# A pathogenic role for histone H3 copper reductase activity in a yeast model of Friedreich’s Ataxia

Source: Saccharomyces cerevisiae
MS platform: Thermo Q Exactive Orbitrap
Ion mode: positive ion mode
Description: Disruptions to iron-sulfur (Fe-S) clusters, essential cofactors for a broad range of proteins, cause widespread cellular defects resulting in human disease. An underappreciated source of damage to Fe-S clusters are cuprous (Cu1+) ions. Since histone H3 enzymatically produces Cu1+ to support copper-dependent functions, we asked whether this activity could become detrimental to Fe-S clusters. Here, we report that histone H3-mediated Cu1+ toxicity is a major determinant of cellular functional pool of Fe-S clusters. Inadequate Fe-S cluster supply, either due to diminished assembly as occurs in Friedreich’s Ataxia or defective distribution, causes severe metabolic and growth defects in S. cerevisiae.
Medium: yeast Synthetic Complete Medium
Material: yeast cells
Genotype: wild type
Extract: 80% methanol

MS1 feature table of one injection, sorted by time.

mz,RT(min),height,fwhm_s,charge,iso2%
85.6152,1.57,1.3e6,13,-,-
361.2323,1.57,1.3e6,22,1,-
375.3099,1.57,1.3e6,16,-,-
291.1857,1.57,1.2e6,22,-,-
291.1933,1.57,1.2e6,22,-,-
405.3211,1.57,1.1e6,13,-,-
355.2830,1.57,1.0e6,19,-,-
394.4944,1.57,1.0e6,16,-,-
413.3414,1.57,1.0e6,19,-,-
409.2811,1.57,9.1e5,19,-,-
387.3102,1.57,8.6e5,19,-,-
353.2655,1.57,7.3e5,16,-,-
316.2842,1.57,7.1e5,16,-,-
299.2574,1.57,6.5e5,13,-,-
407.3013,1.57,6.5e5,25,-,-
397.1998,1.57,6.2e5,19,-,-
357.2994,1.57,6.0e5,16,-,-
98.5709,1.57,5.6e5,22,-,-
608.4280,1.57,5.5e5,14,-,-
83.5004,1.57,5.5e5,13,-,-
414.2272,1.57,5.2e5,19,-,-
592.3965,1.57,5.0e5,16,-,-
192.1324,1.57,4.9e5,13,-,-
392.2532,1.57,4.2e5,19,-,-
410.3405,1.57,4.1e5,14,-,-
119.0809,1.57,4.1e5,19,-,-
582.4114,1.57,3.8e5,14,-,-
72.0503,1.57,3.8e5,16,-,-
393.5119,1.57,3.5e5,19,-,-
377.3172,1.57,3.4e5,25,-,-
360.2225,1.57,2.5e5,19,-,-
94.0636,1.57,2.4e5,22,-,-
393.5003,1.61,1.4e6,16,-,-
331.2841,1.61,1.2e6,19,-,-
300.2894,1.61,1.2e6,16,-,-
437.1925,1.61,1.2e6,16,-,-
404.2191,1.61,1.1e6,19,-,-
313.1432,1.61,8.3e5,28,-,-
411.3250,1.61,8.3e5,16,-,-
362.2894,1.61,7.9e5,14,-,-
